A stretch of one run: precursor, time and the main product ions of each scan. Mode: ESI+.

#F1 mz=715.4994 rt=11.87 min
137.0459:100 387.2390:24 405.2502:6 415.2703:18 419.2654:9 433.2813:4 443.1877:4 513.3031:8 715.4993:58

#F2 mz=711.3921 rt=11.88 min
79.0410:3 79.0439:2 125.0963:4 225.1099:2 243.0840:3 291.1934:3 303.3326:2 443.1889:17 509.2723:25 711.3920:100

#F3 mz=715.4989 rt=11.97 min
137.0460:100 387.2392:15 405.2496:5 415.2705:14 419.2654:9 433.2813:6 447.2962:6 715.5005:49

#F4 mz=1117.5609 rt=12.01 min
230.9934:23 239.2369:14 249.0039:13 323.0409:17 335.2555:21 353.2663:62 481.3137:52 539.2888:47 561.2705:100 579.2809:51

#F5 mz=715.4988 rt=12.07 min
137.0459:100 303.3391:6 387.2395:6 405.2498:9 415.2709:11 419.2650:6 433.2809:5 447.2967:9 715.4997:50

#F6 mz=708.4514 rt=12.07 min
125.0965:18 184.0735:29 189.1115:10 203.1278:18 227.1283:10 259.1534:36 271.2264:11 303.3384:100 327.2533:36 511.3630:42

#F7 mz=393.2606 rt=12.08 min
83.0861:1 99.0446:1 107.0861:2 109.1013:2 121.1013:1 135.1169:1 224.7841:1 225.2328:2 303.3405:2 393.2611:100

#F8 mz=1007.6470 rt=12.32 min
89.0895:6 102.0052:7 188.8616:6 217.9715:32 222.9165:5 236.0703:6 303.3367:44 515.3184:100 659.6858:6 842.7306:6

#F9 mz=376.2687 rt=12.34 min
102.0257:36 165.7980:31 224.7781:34 267.0237:35 277.2397:35 291.8373:35 303.3336:57 344.2584:100 358.2731:70 358.3452:43

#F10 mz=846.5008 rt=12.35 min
290.2114:52 308.2221:24 313.2735:17 364.2487:6 382.2588:30 590.2651:4 620.4884:100

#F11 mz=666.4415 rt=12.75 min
153.0035:5 155.0191:22 171.0140:100 178.0350:5 194.0303:13 303.3240:6 303.3455:19 313.2733:6 391.3055:22 643.5866:23

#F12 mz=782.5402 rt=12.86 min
57.0707:4 290.2115:48 308.2220:26 313.2738:27 364.2482:8 382.2589:21 620.4885:100 782.5411:60

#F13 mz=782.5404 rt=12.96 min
290.2114:50 303.3342:7 308.2220:27 313.2736:25 364.2480:9 382.2587:21 620.4885:100 782.5408:54

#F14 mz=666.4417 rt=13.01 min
155.0191:21 171.0140:100 178.0352:6 194.0301:15 217.7667:7 303.3320:9 391.3059:22 643.5869:20

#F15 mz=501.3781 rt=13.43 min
57.0707:7 83.0862:10 111.0810:8 157.0862:7 175.0968:8 189.1122:10 245.1383:24 313.2735:59 483.3686:20 501.3765:100

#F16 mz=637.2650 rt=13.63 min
303.3432:4 313.2755:4 491.2441:35 501.2288:10 535.2359:6 550.2101:5 550.2575:100 563.2308:5 637.2653:67

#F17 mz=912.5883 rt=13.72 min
130.8392:5 216.1964:10 224.8221:5 266.2846:22 284.2949:21 303.3336:7 313.2739:7 464.4451:6 482.4570:100 500.4677:44

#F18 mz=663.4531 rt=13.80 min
57.0706:6 327.0780:15 383.1406:37 439.2033:62 495.2658:100 551.3285:48 607.3909:34 663.4564:10

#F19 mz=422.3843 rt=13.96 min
74.0237:4 83.9805:6 128.8381:5 296.3523:6 303.3347:10 376.3580:7 393.6785:5 422.3789:100

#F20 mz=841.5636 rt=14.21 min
224.8354:6 243.0836:7 303.3393:13 313.2734:16 367.2456:16 478.9371:6 497.3076:34 572.8604:5 585.3259:13 841.5655:100

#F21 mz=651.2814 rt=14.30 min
95.0862:6 189.1118:4 303.3426:8 491.2444:30 505.2605:9 549.2485:9 564.2729:100 577.2428:7 591.2623:6 651.2814:74

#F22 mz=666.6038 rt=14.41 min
155.0190:17 171.0139:100 178.0350:6 194.0299:20 391.3057:21 643.5872:23

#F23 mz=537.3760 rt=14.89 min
71.0863:2 218.0464:7 225.1098:16 281.1357:7 282.2793:4 303.3313:8 303.3523:2 313.2743:4 473.5476:2 537.3761:100

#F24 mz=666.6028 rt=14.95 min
155.0191:18 171.0140:100 178.0350:6 194.0300:18 391.3061:21 414.3211:5 643.5864:20

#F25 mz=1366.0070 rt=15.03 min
216.1960:11 266.2842:21 284.2949:24 464.4466:8 482.4568:100 500.4674:55

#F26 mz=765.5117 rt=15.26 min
218.0300:8 218.0428:8 291.1936:7 303.3206:4 303.3430:17 313.2734:4 497.3094:27 509.2721:12 732.7256:3 765.5118:100

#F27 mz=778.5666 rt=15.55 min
60.0452:7 219.9270:10 244.2270:11 266.2844:26 284.2946:30 303.3285:5 303.3481:7 492.4772:7 510.4885:100 528.4984:36

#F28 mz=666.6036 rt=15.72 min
155.0191:20 171.0139:100 178.0348:5 194.0300:17 391.3055:19 414.3221:4 643.5872:20

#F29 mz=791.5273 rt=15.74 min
87.9448:5 271.0972:4 303.3358:41 313.2722:7 317.2091:5 401.9931:4 497.3092:27 535.2883:10 735.8707:4 791.5267:100

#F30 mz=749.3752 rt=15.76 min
211.0941:21 285.1306:10 313.2733:7 523.3606:100 749.3724:5

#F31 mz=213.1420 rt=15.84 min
129.0481:8 131.0273:2 145.0429:15 147.0221:1 179.0999:3 195.1313:13 197.1105:6 213.1418:100

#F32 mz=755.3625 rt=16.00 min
83.9265:3 198.9651:3 217.0814:11 270.9861:15 288.9969:3 303.3402:14 329.0276:25 499.1226:17 583.2521:60 755.3625:100

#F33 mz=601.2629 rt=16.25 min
78.9042:5 132.9698:4 138.0883:4 142.1369:4 174.9777:5 270.9873:12 279.8221:4 303.3415:20 325.7553:5 601.2628:100

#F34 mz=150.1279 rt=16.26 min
67.9356:9 118.9435:2 126.9722:9 128.9514:2 140.9514:17 141.9593:3 142.9671:2 144.9827:17 146.9745:5 150.1280:100

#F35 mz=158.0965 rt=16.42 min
57.0706:2 75.9360:2 102.0918:9 111.9570:2 116.9623:4 120.0239:9 133.9750:2 134.9727:14 152.9832:4 158.0966:100

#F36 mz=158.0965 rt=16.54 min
75.9361:1 102.0918:8 111.9569:2 116.9624:3 120.0239:8 134.9727:13 135.9702:1 143.0397:1 152.9835:2 158.0966:100

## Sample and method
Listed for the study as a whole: Synechococcus, environmental samples
Mass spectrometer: Orbitrap QExactive HF
Preparation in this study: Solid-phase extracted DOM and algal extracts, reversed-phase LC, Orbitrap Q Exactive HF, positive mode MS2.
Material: algal extract
Project: DOM Interlab-LCMS 2021 - lab15
Tags: DOM, Interlab Study
